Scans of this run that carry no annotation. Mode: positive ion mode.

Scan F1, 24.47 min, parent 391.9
| m/z | rel. int. |
|---|---|
| 279.7 | 5 |
| 278.6 | 100 |
| 260.3 | 55 |
| 166.6 | 30 |
| 148.9 | 65 |
| 112.7 | 6 |

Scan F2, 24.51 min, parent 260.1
| m/z | rel. int. |
|---|---|
| 259.7 | 12 |
| 242.7 | 100 |
| 241.7 | 23 |
| 233.0 | 6 |
| 228.5 | 5 |
| 224.8 | 7 |
| 196.6 | 11 |
| 184.5 | 27 |
| 182.3 | 10 |
| 180.9 | 7 |
| 176.3 | 10 |
| 174.5 | 13 |
| 169.9 | 8 |
| 168.6 | 6 |

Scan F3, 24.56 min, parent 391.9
| m/z | rel. int. |
|---|---|
| 278.6 | 100 |
| 277.6 | 3 |
| 260.3 | 56 |
| 258.6 | 4 |
| 166.6 | 29 |
| 148.9 | 72 |
| 112.5 | 6 |

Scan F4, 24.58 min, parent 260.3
| m/z | rel. int. |
|---|---|
| 242.6 | 100 |
| 242.0 | 7 |
| 232.8 | 10 |
| 224.9 | 9 |
| 223.6 | 5 |
| 217.8 | 8 |
| 196.7 | 8 |
| 192.9 | 9 |
| 184.1 | 7 |
| 182.9 | 5 |
| 168.8 | 5 |
| 152.8 | 7 |
| 135.8 | 6 |
| 115.9 | 4 |

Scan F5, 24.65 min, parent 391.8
| m/z | rel. int. |
|---|---|
| 278.6 | 100 |
| 260.4 | 66 |
| 259.2 | 3 |
| 166.6 | 26 |
| 149.9 | 4 |
| 148.9 | 60 |
| 112.5 | 8 |

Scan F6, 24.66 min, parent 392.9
| m/z | rel. int. |
|---|---|
| 280.7 | 11 |
| 279.7 | 100 |
| 278.7 | 51 |
| 262.6 | 7 |
| 261.4 | 46 |
| 260.6 | 29 |
| 259.8 | 10 |
| 167.6 | 17 |
| 166.6 | 29 |
| 150.8 | 5 |
| 149.8 | 31 |
| 148.8 | 81 |
| 113.6 | 7 |
| 112.2 | 6 |

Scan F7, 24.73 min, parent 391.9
| m/z | rel. int. |
|---|---|
| 279.8 | 4 |
| 278.6 | 100 |
| 260.3 | 63 |
| 166.7 | 28 |
| 148.9 | 55 |
| 112.6 | 4 |

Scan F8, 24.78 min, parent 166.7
| m/z | rel. int. |
|---|---|
| 166.8 | 100 |
| 165.1 | 11 |
| 152.4 | 12 |
| 149.6 | 7 |
| 148.7 | 73 |
| 147.8 | 9 |
| 146.7 | 2 |
| 138.9 | 3 |
| 133.9 | 6 |
| 121.1 | 6 |
| 119.7 | 9 |
| 105.1 | 4 |

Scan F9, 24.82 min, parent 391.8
| m/z | rel. int. |
|---|---|
| 278.6 | 100 |
| 260.5 | 47 |
| 259.8 | 10 |
| 258.9 | 5 |
| 166.7 | 25 |
| 148.9 | 67 |
| 112.4 | 5 |

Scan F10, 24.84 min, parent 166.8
| m/z | rel. int. |
|---|---|
| 166.9 | 100 |
| 149.9 | 4 |
| 148.9 | 32 |
| 139.4 | 1 |
| 137.7 | 2 |
| 134.7 | 2 |
| 133.6 | 2 |
| 121.6 | 2 |
| 120.3 | 9 |
| 106.8 | 8 |
| 104.8 | 2 |

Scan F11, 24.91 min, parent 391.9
| m/z | rel. int. |
|---|---|
| 278.7 | 100 |
| 277.9 | 3 |
| 260.5 | 46 |
| 259.8 | 11 |
| 259.0 | 4 |
| 166.6 | 24 |
| 148.9 | 66 |
| 112.5 | 7 |

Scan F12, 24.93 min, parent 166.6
| m/z | rel. int. |
|---|---|
| 166.8 | 100 |
| 148.7 | 44 |
| 147.8 | 4 |
| 138.7 | 5 |
| 124.8 | 6 |
| 123.9 | 2 |
| 121.0 | 5 |
| 104.8 | 3 |
| 69.8 | 2 |

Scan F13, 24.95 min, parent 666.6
| m/z | rel. int. |
|---|---|
| 626.2 | 100 |
| 535.8 | 41 |

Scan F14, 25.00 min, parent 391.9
| m/z | rel. int. |
|---|---|
| 278.7 | 100 |
| 277.9 | 6 |
| 260.4 | 60 |
| 166.5 | 28 |
| 149.9 | 4 |
| 148.9 | 62 |
| 112.6 | 4 |

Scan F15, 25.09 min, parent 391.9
| m/z | rel. int. |
|---|---|
| 278.6 | 100 |
| 260.3 | 58 |
| 259.0 | 3 |
| 166.7 | 33 |
| 148.9 | 69 |
| 112.5 | 5 |

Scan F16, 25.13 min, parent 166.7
| m/z | rel. int. |
|---|---|
| 166.8 | 100 |
| 152.6 | 3 |
| 149.5 | 5 |
| 148.6 | 25 |
| 137.7 | 5 |
| 134.5 | 5 |
| 124.8 | 4 |
| 123.7 | 2 |
| 120.8 | 6 |
| 119.8 | 3 |
| 106.8 | 1 |
| 104.8 | 5 |
| 96.7 | 3 |
| 74.5 | 5 |

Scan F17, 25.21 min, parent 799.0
| m/z | rel. int. |
|---|---|
| 798.9 | 6 |
| 797.4 | 52 |
| 763.1 | 100 |
| 737.0 | 20 |
| 678.9 | 46 |
| 655.2 | 60 |
| 603.1 | 68 |
| 525.2 | 17 |
| 505.9 | 29 |
| 476.9 | 15 |
| 439.4 | 61 |

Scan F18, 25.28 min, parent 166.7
| m/z | rel. int. |
|---|---|
| 166.7 | 100 |
| 152.3 | 2 |
| 148.8 | 50 |
| 139.0 | 2 |
| 130.8 | 9 |
| 120.7 | 6 |
| 119.8 | 2 |
| 108.9 | 3 |
| 106.6 | 7 |
| 96.7 | 9 |
| 94.7 | 3 |
| 84.5 | 3 |

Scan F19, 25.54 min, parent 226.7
| m/z | rel. int. |
|---|---|
| 226.9 | 63 |
| 209.7 | 28 |
| 208.9 | 96 |
| 207.9 | 61 |
| 198.7 | 10 |
| 194.9 | 19 |
| 190.9 | 19 |
| 180.8 | 30 |
| 168.7 | 100 |
| 166.3 | 17 |
| 156.6 | 13 |
| 140.9 | 11 |
| 123.9 | 7 |
| 96.7 | 16 |

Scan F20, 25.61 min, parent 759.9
| m/z | rel. int. |
|---|---|
| 760.0 | 18 |
| 741.4 | 13 |
| 504.8 | 40 |
| 503.7 | 57 |
| 502.7 | 29 |
| 430.6 | 19 |
| 429.8 | 29 |
| 428.8 | 37 |
| 360.7 | 10 |
| 358.6 | 28 |
| 312.7 | 10 |
| 300.6 | 26 |
| 299.5 | 39 |
| 298.5 | 100 |

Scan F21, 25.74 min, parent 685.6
| m/z | rel. int. |
|---|---|
| 685.7 | 6 |
| 667.6 | 10 |
| 651.9 | 5 |
| 430.8 | 12 |
| 429.7 | 100 |
| 428.7 | 85 |
| 372.4 | 5 |
| 359.5 | 13 |
| 358.6 | 25 |
| 355.8 | 24 |
| 354.8 | 5 |
| 284.7 | 6 |
| 269.1 | 7 |
| 241.0 | 6 |

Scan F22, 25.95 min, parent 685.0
| m/z | rel. int. |
|---|---|
| 685.0 | 21 |
| 683.1 | 12 |
| 666.2 | 11 |
| 444.8 | 4 |
| 429.8 | 83 |
| 428.8 | 100 |
| 387.5 | 7 |
| 373.7 | 4 |
| 359.5 | 13 |
| 358.5 | 22 |
| 357.4 | 5 |
| 355.9 | 6 |
| 354.8 | 16 |
| 270.1 | 4 |

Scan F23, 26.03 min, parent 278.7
| m/z | rel. int. |
|---|---|
| 278.9 | 6 |
| 276.6 | 7 |
| 260.7 | 13 |
| 231.9 | 3 |
| 204.5 | 100 |
| 190.6 | 11 |
| 166.6 | 43 |
| 162.6 | 6 |
| 149.4 | 10 |
| 148.7 | 18 |

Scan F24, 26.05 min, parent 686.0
| m/z | rel. int. |
|---|---|
| 685.9 | 74 |
| 667.4 | 10 |
| 462.6 | 18 |
| 460.6 | 8 |
| 430.8 | 100 |
| 429.8 | 72 |
| 428.8 | 81 |
| 360.4 | 29 |
| 359.5 | 23 |
| 358.4 | 26 |
| 356.7 | 11 |
| 355.9 | 12 |
| 354.8 | 19 |
| 226.6 | 6 |

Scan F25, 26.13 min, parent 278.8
| m/z | rel. int. |
|---|---|
| 278.8 | 4 |
| 261.9 | 4 |
| 260.7 | 9 |
| 246.9 | 4 |
| 232.9 | 4 |
| 204.5 | 100 |
| 203.8 | 10 |
| 166.5 | 38 |
| 162.6 | 5 |
| 148.9 | 34 |
| 130.9 | 9 |
| 124.9 | 3 |

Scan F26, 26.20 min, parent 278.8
| m/z | rel. int. |
|---|---|
| 278.9 | 11 |
| 261.5 | 4 |
| 250.3 | 4 |
| 242.8 | 12 |
| 237.0 | 3 |
| 228.8 | 5 |
| 204.5 | 100 |
| 203.4 | 4 |
| 166.6 | 40 |
| 149.4 | 7 |
| 148.7 | 48 |

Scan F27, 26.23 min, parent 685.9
| m/z | rel. int. |
|---|---|
| 686.1 | 13 |
| 684.1 | 11 |
| 460.6 | 9 |
| 430.8 | 56 |
| 429.8 | 84 |
| 428.7 | 100 |
| 386.7 | 9 |
| 360.5 | 19 |
| 359.5 | 18 |
| 358.3 | 18 |
| 356.8 | 12 |
| 355.9 | 22 |
| 354.8 | 18 |
| 284.9 | 11 |

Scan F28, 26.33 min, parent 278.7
| m/z | rel. int. |
|---|---|
| 278.9 | 17 |
| 261.2 | 6 |
| 260.6 | 25 |
| 255.9 | 8 |
| 242.7 | 6 |
| 220.3 | 4 |
| 218.9 | 4 |
| 209.7 | 4 |
| 204.5 | 100 |
| 203.8 | 6 |
| 174.9 | 3 |
| 168.9 | 9 |
| 166.8 | 52 |
| 148.7 | 29 |

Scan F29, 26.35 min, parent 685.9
| m/z | rel. int. |
|---|---|
| 685.8 | 30 |
| 684.2 | 22 |
| 667.5 | 15 |
| 461.6 | 13 |
| 460.5 | 14 |
| 430.7 | 74 |
| 429.8 | 100 |
| 428.7 | 74 |
| 372.6 | 11 |
| 360.4 | 13 |
| 358.3 | 13 |
| 355.8 | 15 |
| 354.7 | 10 |
| 300.8 | 6 |

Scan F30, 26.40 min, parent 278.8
| m/z | rel. int. |
|---|---|
| 278.8 | 13 |
| 263.7 | 5 |
| 204.5 | 100 |
| 166.5 | 41 |
| 148.7 | 33 |

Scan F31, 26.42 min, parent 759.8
| m/z | rel. int. |
|---|---|
| 758.1 | 13 |
| 741.8 | 13 |
| 504.7 | 46 |
| 503.6 | 81 |
| 502.5 | 62 |
| 430.6 | 20 |
| 429.8 | 19 |
| 428.8 | 40 |
| 360.4 | 17 |
| 300.4 | 21 |
| 299.5 | 49 |
| 298.5 | 100 |
| 282.7 | 16 |
| 280.8 | 17 |

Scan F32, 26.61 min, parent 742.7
| m/z | rel. int. |
|---|---|
| 742.4 | 40 |
| 725.2 | 100 |
| 709.4 | 15 |
| 661.5 | 22 |
| 654.3 | 83 |
| 583.8 | 58 |
| 502.6 | 77 |

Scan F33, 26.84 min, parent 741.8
| m/z | rel. int. |
|---|---|
| 741.9 | 17 |
| 695.6 | 8 |
| 660.1 | 50 |
| 609.4 | 100 |
| 564.4 | 13 |
| 527.4 | 66 |
| 497.9 | 22 |
| 463.7 | 70 |

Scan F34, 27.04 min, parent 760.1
| m/z | rel. int. |
|---|---|
| 760.0 | 49 |
| 504.6 | 81 |
| 503.7 | 60 |
| 502.7 | 42 |
| 430.8 | 23 |
| 429.7 | 35 |
| 428.7 | 27 |
| 360.3 | 21 |
| 358.4 | 33 |
| 300.5 | 40 |
| 299.5 | 45 |
| 298.4 | 100 |
| 282.5 | 24 |
| 280.9 | 19 |

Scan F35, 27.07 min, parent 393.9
| m/z | rel. int. |
|---|---|
| 392.1 | 8 |
| 280.7 | 100 |
| 279.6 | 41 |
| 278.6 | 18 |
| 262.8 | 16 |
| 262.1 | 37 |
| 261.3 | 25 |
| 260.2 | 6 |
| 255.1 | 7 |
| 167.7 | 12 |
| 166.6 | 6 |
| 150.9 | 19 |
| 149.8 | 22 |
| 148.9 | 22 |

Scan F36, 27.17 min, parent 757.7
| m/z | rel. int. |
|---|---|
| 502.7 | 48 |
| 428.7 | 41 |
| 372.4 | 6 |
| 358.4 | 14 |
| 356.6 | 8 |
| 354.8 | 9 |
| 325.0 | 11 |
| 312.5 | 10 |
| 298.5 | 100 |
| 297.6 | 6 |
| 282.6 | 6 |
| 281.9 | 5 |
| 281.1 | 6 |
| 266.7 | 11 |

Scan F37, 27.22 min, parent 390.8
| m/z | rel. int. |
|---|---|
| 278.6 | 100 |
| 260.4 | 25 |
| 259.6 | 4 |
| 166.6 | 59 |
| 162.9 | 5 |
| 148.8 | 98 |
| 112.5 | 3 |

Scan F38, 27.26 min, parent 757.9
| m/z | rel. int. |
|---|---|
| 757.6 | 19 |
| 502.7 | 71 |
| 428.7 | 39 |
| 414.9 | 6 |
| 358.5 | 20 |
| 357.8 | 11 |
| 312.6 | 14 |
| 298.3 | 100 |
| 297.3 | 6 |
| 284.6 | 6 |
| 282.3 | 9 |
| 280.8 | 11 |
| 266.6 | 12 |
| 264.9 | 6 |

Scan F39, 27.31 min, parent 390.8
| m/z | rel. int. |
|---|---|
| 278.6 | 87 |
| 260.5 | 22 |
| 259.8 | 4 |
| 180.6 | 3 |
| 166.6 | 48 |
| 162.8 | 3 |
| 148.9 | 100 |
| 112.5 | 5 |

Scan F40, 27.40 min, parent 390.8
| m/z | rel. int. |
|---|---|
| 278.6 | 84 |
| 260.3 | 25 |
| 259.4 | 3 |
| 166.7 | 58 |
| 162.9 | 3 |
| 148.9 | 100 |
| 112.5 | 3 |

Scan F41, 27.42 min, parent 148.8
| m/z | rel. int. |
|---|---|
| 148.8 | 100 |
| 134.5 | 9 |
| 130.8 | 3 |
| 130.2 | 4 |
| 116.4 | 8 |
| 104.5 | 6 |
| 100.6 | 4 |
| 85.6 | 4 |

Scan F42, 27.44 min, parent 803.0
| m/z | rel. int. |
|---|---|
| 786.1 | 5 |
| 769.8 | 32 |
| 712.0 | 20 |
| 675.9 | 13 |
| 670.6 | 7 |
| 638.0 | 10 |
| 607.2 | 13 |
| 606.5 | 7 |
| 444.4 | 9 |
| 440.9 | 17 |
| 413.0 | 100 |

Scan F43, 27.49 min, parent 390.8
| m/z | rel. int. |
|---|---|
| 278.6 | 78 |
| 260.4 | 20 |
| 180.5 | 3 |
| 166.6 | 48 |
| 148.8 | 100 |
| 112.4 | 4 |

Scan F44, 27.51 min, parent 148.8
| m/z | rel. int. |
|---|---|
| 148.8 | 100 |
| 134.5 | 5 |
| 132.8 | 1 |
| 130.7 | 7 |
| 116.3 | 6 |
| 107.1 | 1 |
| 85.7 | 3 |
| 72.8 | 2 |

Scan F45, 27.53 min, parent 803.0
| m/z | rel. int. |
|---|---|
| 802.9 | 24 |
| 768.9 | 5 |
| 758.0 | 49 |
| 738.6 | 8 |
| 567.3 | 8 |
| 412.9 | 100 |

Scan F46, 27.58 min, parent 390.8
| m/z | rel. int. |
|---|---|
| 278.7 | 97 |
| 278.0 | 5 |
| 260.4 | 23 |
| 259.1 | 3 |
| 180.6 | 3 |
| 166.6 | 60 |
| 162.7 | 5 |
| 148.9 | 100 |
| 112.4 | 7 |

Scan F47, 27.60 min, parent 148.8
| m/z | rel. int. |
|---|---|
| 148.8 | 100 |
| 134.4 | 10 |
| 116.6 | 7 |
| 115.6 | 2 |
| 90.1 | 7 |
| 72.7 | 2 |

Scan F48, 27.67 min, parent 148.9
| m/z | rel. int. |
|---|---|
| 148.8 | 100 |
| 134.8 | 2 |
| 134.2 | 2 |
| 132.5 | 1 |
| 130.7 | 5 |
| 116.6 | 5 |
| 75.4 | 2 |
| 72.6 | 4 |

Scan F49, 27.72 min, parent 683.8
| m/z | rel. int. |
|---|---|
| 683.8 | 25 |
| 460.5 | 10 |
| 428.7 | 100 |
| 401.1 | 3 |
| 372.4 | 3 |
| 370.7 | 3 |
| 358.2 | 24 |
| 354.8 | 14 |
| 284.7 | 5 |
| 268.8 | 5 |

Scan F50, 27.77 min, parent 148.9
| m/z | rel. int. |
|---|---|
| 148.8 | 100 |
| 134.5 | 6 |
| 129.6 | 1 |
| 119.5 | 3 |
| 116.5 | 10 |
| 106.6 | 2 |
| 103.7 | 2 |

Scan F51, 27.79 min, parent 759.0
| m/z | rel. int. |
|---|---|
| 758.8 | 12 |
| 740.4 | 13 |
| 519.6 | 8 |
| 503.6 | 45 |
| 502.8 | 79 |
| 502.1 | 8 |
| 429.7 | 26 |
| 428.8 | 56 |
| 358.5 | 10 |
| 354.8 | 10 |
| 312.6 | 11 |
| 299.4 | 26 |
| 298.5 | 100 |
| 280.9 | 15 |

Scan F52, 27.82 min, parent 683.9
| m/z | rel. int. |
|---|---|
| 683.9 | 12 |
| 460.3 | 3 |
| 428.7 | 100 |
| 372.2 | 5 |
| 358.2 | 15 |
| 354.7 | 14 |
| 282.5 | 5 |

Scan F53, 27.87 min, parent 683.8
| m/z | rel. int. |
|---|---|
| 684.1 | 5 |
| 683.5 | 19 |
| 666.6 | 5 |
| 444.8 | 8 |
| 428.8 | 100 |
| 386.7 | 5 |
| 372.5 | 11 |
| 358.5 | 13 |
| 354.8 | 22 |
| 342.7 | 4 |
| 340.9 | 5 |

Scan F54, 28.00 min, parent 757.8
| m/z | rel. int. |
|---|---|
| 757.8 | 5 |
| 739.3 | 4 |
| 724.4 | 6 |
| 502.7 | 65 |
| 428.7 | 38 |
| 414.5 | 5 |
| 372.3 | 11 |
| 358.4 | 18 |
| 354.6 | 8 |
| 298.5 | 100 |
| 281.8 | 4 |
| 280.7 | 30 |
| 266.8 | 6 |
| 264.8 | 4 |

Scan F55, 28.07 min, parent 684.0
| m/z | rel. int. |
|---|---|
| 683.8 | 26 |
| 666.3 | 4 |
| 446.5 | 4 |
| 428.7 | 100 |
| 358.4 | 17 |
| 356.7 | 4 |
| 354.7 | 11 |
| 284.7 | 4 |

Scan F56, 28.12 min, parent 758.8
| m/z | rel. int. |
|---|---|
| 757.2 | 14 |
| 740.4 | 10 |
| 534.1 | 6 |
| 503.7 | 25 |
| 502.7 | 100 |
| 429.6 | 10 |
| 428.7 | 43 |
| 359.2 | 12 |
| 358.2 | 12 |
| 354.7 | 8 |
| 299.5 | 20 |
| 298.4 | 95 |
| 280.8 | 14 |
| 266.8 | 7 |

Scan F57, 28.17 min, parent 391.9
| m/z | rel. int. |
|---|---|
| 278.6 | 100 |
| 260.4 | 57 |
| 259.6 | 5 |
| 258.8 | 3 |
| 166.7 | 27 |
| 148.9 | 56 |
| 112.4 | 8 |

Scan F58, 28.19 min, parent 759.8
| m/z | rel. int. |
|---|---|
| 504.7 | 33 |
| 503.7 | 82 |
| 502.8 | 39 |
| 430.7 | 12 |
| 429.8 | 29 |
| 428.7 | 53 |
| 360.6 | 16 |
| 358.6 | 24 |
| 312.4 | 15 |
| 300.6 | 17 |
| 299.6 | 66 |
| 298.5 | 100 |
| 297.7 | 20 |
| 280.8 | 17 |

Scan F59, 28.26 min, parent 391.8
| m/z | rel. int. |
|---|---|
| 278.6 | 100 |
| 260.3 | 57 |
| 166.7 | 33 |
| 148.8 | 79 |
| 112.6 | 6 |

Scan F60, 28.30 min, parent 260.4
| m/z | rel. int. |
|---|---|
| 242.6 | 100 |
| 239.7 | 5 |
| 232.9 | 10 |
| 227.5 | 4 |
| 225.1 | 10 |
| 224.4 | 19 |
| 214.6 | 5 |
| 210.8 | 10 |
| 185.7 | 6 |
| 184.7 | 25 |
| 182.7 | 14 |
| 135.9 | 9 |
| 126.9 | 12 |
| 104.7 | 18 |

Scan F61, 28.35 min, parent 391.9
| m/z | rel. int. |
|---|---|
| 278.6 | 100 |
| 277.7 | 5 |
| 260.4 | 66 |
| 259.5 | 6 |
| 258.6 | 4 |
| 256.4 | 3 |
| 166.6 | 32 |
| 148.9 | 75 |
| 112.6 | 5 |

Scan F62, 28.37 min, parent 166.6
| m/z | rel. int. |
|---|---|
| 166.8 | 100 |
| 149.6 | 2 |
| 148.8 | 62 |
| 147.8 | 10 |
| 124.0 | 5 |
| 120.6 | 3 |
| 112.7 | 3 |
| 110.9 | 3 |
| 106.6 | 2 |
| 94.8 | 4 |

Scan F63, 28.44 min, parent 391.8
| m/z | rel. int. |
|---|---|
| 278.6 | 100 |
| 277.9 | 3 |
| 260.4 | 53 |
| 259.7 | 13 |
| 166.6 | 29 |
| 148.8 | 73 |
| 112.4 | 8 |

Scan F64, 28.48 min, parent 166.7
| m/z | rel. int. |
|---|---|
| 166.9 | 100 |
| 148.8 | 57 |
| 148.1 | 14 |
| 138.9 | 13 |
| 137.7 | 3 |
| 134.4 | 3 |
| 130.7 | 6 |
| 124.0 | 2 |
| 120.8 | 3 |
| 104.6 | 6 |
| 70.2 | 3 |

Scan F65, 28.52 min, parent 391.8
| m/z | rel. int. |
|---|---|
| 278.6 | 100 |
| 260.4 | 64 |
| 259.5 | 13 |
| 166.7 | 29 |
| 148.8 | 76 |
| 112.6 | 9 |

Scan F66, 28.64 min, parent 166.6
| m/z | rel. int. |
|---|---|
| 166.8 | 100 |
| 148.8 | 64 |
| 147.5 | 5 |
| 138.9 | 4 |
| 134.6 | 9 |
| 127.8 | 6 |
| 120.5 | 2 |
| 110.6 | 6 |
| 99.0 | 3 |
| 98.2 | 2 |

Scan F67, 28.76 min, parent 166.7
| m/z | rel. int. |
|---|---|
| 166.8 | 100 |
| 148.6 | 65 |
| 138.7 | 12 |
| 137.8 | 3 |
| 136.9 | 2 |
| 120.7 | 4 |
| 104.7 | 7 |

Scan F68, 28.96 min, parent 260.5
| m/z | rel. int. |
|---|---|
| 260.9 | 100 |
| 243.5 | 9 |
| 242.7 | 48 |
| 242.1 | 10 |
| 232.7 | 5 |
| 231.7 | 17 |
| 224.5 | 2 |
| 154.8 | 10 |
| 149.1 | 3 |
| 136.4 | 3 |
| 134.8 | 3 |
| 111.7 | 6 |

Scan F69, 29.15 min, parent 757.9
| m/z | rel. int. |
|---|---|
| 757.9 | 14 |
| 740.4 | 11 |
| 502.7 | 100 |
| 428.7 | 62 |
| 414.7 | 10 |
| 358.4 | 24 |
| 357.7 | 9 |
| 354.7 | 14 |
| 298.5 | 96 |
| 297.8 | 14 |
| 296.8 | 11 |
| 282.4 | 5 |
| 280.8 | 21 |
| 266.8 | 10 |

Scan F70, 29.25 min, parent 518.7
| m/z | rel. int. |
|---|---|
| 518.9 | 22 |
| 502.6 | 27 |
| 414.7 | 10 |
| 298.3 | 100 |
| 282.5 | 12 |
| 262.2 | 4 |
| 220.8 | 9 |

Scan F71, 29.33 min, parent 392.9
| m/z | rel. int. |
|---|---|
| 280.6 | 8 |
| 279.7 | 100 |
| 278.7 | 55 |
| 261.4 | 54 |
| 260.2 | 46 |
| 257.1 | 4 |
| 168.7 | 3 |
| 167.7 | 16 |
| 166.7 | 35 |
| 150.8 | 3 |
| 149.9 | 44 |
| 148.8 | 62 |
| 113.2 | 4 |
| 112.3 | 10 |

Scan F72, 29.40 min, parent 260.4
| m/z | rel. int. |
|---|---|
| 242.5 | 100 |
| 241.6 | 21 |
| 232.6 | 15 |
| 218.6 | 6 |
| 213.8 | 5 |
| 200.2 | 8 |
| 196.4 | 22 |
| 182.7 | 15 |
| 170.8 | 7 |
| 168.9 | 7 |
| 140.7 | 10 |
| 125.7 | 11 |
| 110.6 | 12 |
| 100.6 | 10 |

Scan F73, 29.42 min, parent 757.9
| m/z | rel. int. |
|---|---|
| 502.6 | 80 |
| 428.7 | 38 |
| 414.8 | 7 |
| 358.3 | 26 |
| 354.7 | 7 |
| 344.5 | 8 |
| 341.1 | 5 |
| 340.5 | 4 |
| 298.5 | 100 |
| 297.8 | 5 |
| 282.5 | 6 |
| 280.9 | 11 |
| 268.6 | 6 |
| 266.7 | 10 |

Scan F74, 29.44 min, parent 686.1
| m/z | rel. int. |
|---|---|
| 685.9 | 36 |
| 489.8 | 5 |
| 445.8 | 4 |
| 430.8 | 100 |
| 429.8 | 30 |
| 428.8 | 48 |
| 360.3 | 30 |
| 359.5 | 15 |
| 358.5 | 9 |
| 357.7 | 4 |
| 356.7 | 9 |
| 355.8 | 3 |
| 269.1 | 4 |
| 266.8 | 5 |

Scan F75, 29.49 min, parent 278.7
| m/z | rel. int. |
|---|---|
| 278.9 | 33 |
| 260.9 | 7 |
| 250.9 | 4 |
| 222.1 | 11 |
| 209.0 | 4 |
| 204.4 | 100 |
| 203.8 | 10 |
| 202.8 | 4 |
| 166.7 | 40 |
| 148.7 | 41 |
| 142.8 | 3 |
| 96.9 | 3 |

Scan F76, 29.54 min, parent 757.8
| m/z | rel. int. |
|---|---|
| 757.9 | 7 |
| 502.7 | 100 |
| 445.0 | 5 |
| 428.8 | 44 |
| 414.6 | 7 |
| 358.3 | 33 |
| 354.7 | 5 |
| 344.5 | 9 |
| 298.4 | 88 |
| 297.2 | 5 |
| 282.4 | 11 |
| 280.9 | 16 |
| 266.6 | 5 |
| 264.9 | 5 |

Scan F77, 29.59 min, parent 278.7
| m/z | rel. int. |
|---|---|
| 279.0 | 75 |
| 260.9 | 45 |
| 246.9 | 13 |
| 245.0 | 18 |
| 242.9 | 14 |
| 231.6 | 9 |
| 204.5 | 100 |
| 166.7 | 80 |
| 166.0 | 24 |
| 148.7 | 54 |
| 140.8 | 4 |

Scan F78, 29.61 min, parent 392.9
| m/z | rel. int. |
|---|---|
| 280.6 | 11 |
| 279.6 | 100 |
| 278.7 | 59 |
| 261.5 | 42 |
| 260.8 | 47 |
| 259.7 | 26 |
| 167.7 | 37 |
| 166.7 | 23 |
| 166.0 | 8 |
| 150.9 | 7 |
| 149.9 | 39 |
| 148.9 | 76 |
| 113.4 | 5 |
| 112.3 | 4 |

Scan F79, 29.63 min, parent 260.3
| m/z | rel. int. |
|---|---|
| 260.2 | 12 |
| 242.6 | 100 |
| 241.5 | 3 |
| 232.9 | 11 |
| 219.0 | 6 |
| 201.7 | 4 |
| 199.0 | 4 |
| 196.6 | 6 |
| 195.9 | 5 |
| 184.6 | 7 |
| 182.7 | 12 |
| 135.9 | 4 |
| 124.8 | 4 |
| 87.9 | 5 |

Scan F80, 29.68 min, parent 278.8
| m/z | rel. int. |
|---|---|
| 279.1 | 10 |
| 260.5 | 10 |
| 259.0 | 4 |
| 249.4 | 5 |
| 242.7 | 4 |
| 235.9 | 15 |
| 204.6 | 100 |
| 204.0 | 8 |
| 166.6 | 30 |
| 148.8 | 31 |

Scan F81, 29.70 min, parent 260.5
| m/z | rel. int. |
|---|---|
| 242.6 | 100 |
| 231.0 | 13 |
| 224.8 | 46 |
| 216.7 | 17 |
| 204.8 | 15 |
| 186.1 | 23 |
| 183.8 | 37 |
| 182.7 | 26 |
| 162.6 | 20 |
| 150.7 | 27 |
| 147.4 | 15 |
| 135.5 | 14 |
| 134.7 | 15 |
| 122.9 | 17 |

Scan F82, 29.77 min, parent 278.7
| m/z | rel. int. |
|---|---|
| 278.8 | 11 |
| 260.6 | 44 |
| 246.9 | 5 |
| 219.9 | 5 |
| 204.6 | 100 |
| 168.7 | 7 |
| 166.6 | 49 |
| 148.9 | 19 |
| 112.4 | 6 |
| 106.7 | 5 |
| 101.5 | 9 |

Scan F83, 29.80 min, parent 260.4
| m/z | rel. int. |
|---|---|
| 260.0 | 20 |
| 242.7 | 100 |
| 241.7 | 27 |
| 232.7 | 5 |
| 224.5 | 6 |
| 215.8 | 5 |
| 206.7 | 10 |
| 182.3 | 5 |
| 152.9 | 12 |
| 146.6 | 5 |

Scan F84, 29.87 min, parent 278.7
| m/z | rel. int. |
|---|---|
| 278.9 | 21 |
| 260.6 | 11 |
| 259.4 | 8 |
| 237.2 | 4 |
| 235.5 | 4 |
| 231.8 | 3 |
| 204.4 | 100 |
| 202.6 | 6 |
| 190.7 | 8 |
| 166.6 | 57 |
| 148.7 | 49 |

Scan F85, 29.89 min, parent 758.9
| m/z | rel. int. |
|---|---|
| 740.5 | 11 |
| 503.8 | 35 |
| 502.8 | 77 |
| 501.9 | 6 |
| 429.7 | 16 |
| 428.8 | 51 |
| 359.5 | 7 |
| 358.4 | 23 |
| 299.5 | 33 |
| 298.4 | 100 |
| 297.3 | 6 |
| 282.0 | 9 |
| 280.8 | 12 |
| 267.7 | 6 |

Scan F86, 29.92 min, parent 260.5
| m/z | rel. int. |
|---|---|
| 260.9 | 100 |
| 246.9 | 8 |
| 243.4 | 17 |
| 242.7 | 76 |
| 241.9 | 6 |
| 226.0 | 9 |
| 214.6 | 11 |
| 198.7 | 8 |
| 191.1 | 34 |
| 182.9 | 5 |
| 182.2 | 6 |
| 169.9 | 22 |
| 148.6 | 10 |
| 126.3 | 13 |

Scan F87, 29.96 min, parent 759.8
| m/z | rel. int. |
|---|---|
| 741.6 | 12 |
| 504.7 | 39 |
| 503.8 | 58 |
| 502.8 | 53 |
| 430.7 | 25 |
| 429.7 | 20 |
| 428.7 | 35 |
| 360.4 | 15 |
| 358.2 | 17 |
| 300.5 | 39 |
| 299.5 | 24 |
| 298.4 | 100 |
| 283.0 | 14 |
| 282.1 | 14 |

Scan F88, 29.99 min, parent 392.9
| m/z | rel. int. |
|---|---|
| 280.7 | 4 |
| 279.6 | 100 |
| 278.6 | 46 |
| 261.4 | 58 |
| 260.5 | 37 |
| 259.8 | 13 |
| 259.0 | 5 |
| 257.4 | 4 |
| 167.7 | 11 |
| 166.6 | 17 |
| 151.0 | 6 |
| 149.9 | 41 |
| 148.9 | 84 |
| 112.5 | 10 |

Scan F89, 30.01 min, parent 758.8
| m/z | rel. int. |
|---|---|
| 757.1 | 6 |
| 740.3 | 9 |
| 503.7 | 22 |
| 502.7 | 49 |
| 429.8 | 13 |
| 428.7 | 28 |
| 414.5 | 5 |
| 358.4 | 13 |
| 354.8 | 6 |
| 299.5 | 14 |
| 298.5 | 100 |
| 280.8 | 10 |
| 266.9 | 5 |
| 264.9 | 5 |

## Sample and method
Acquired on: LCQ Advantage
Study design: Pseudomonas aeruginosa PA14 was grown with or without the bile acid taurolithocholic acid (TLCA) to see how it alters specialized metabolism. Extracts were separated into fractions A-G and analysed by tandem MS, with media-only and media plus TLCA controls.
Treatment: untreated
Run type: medium control
Title: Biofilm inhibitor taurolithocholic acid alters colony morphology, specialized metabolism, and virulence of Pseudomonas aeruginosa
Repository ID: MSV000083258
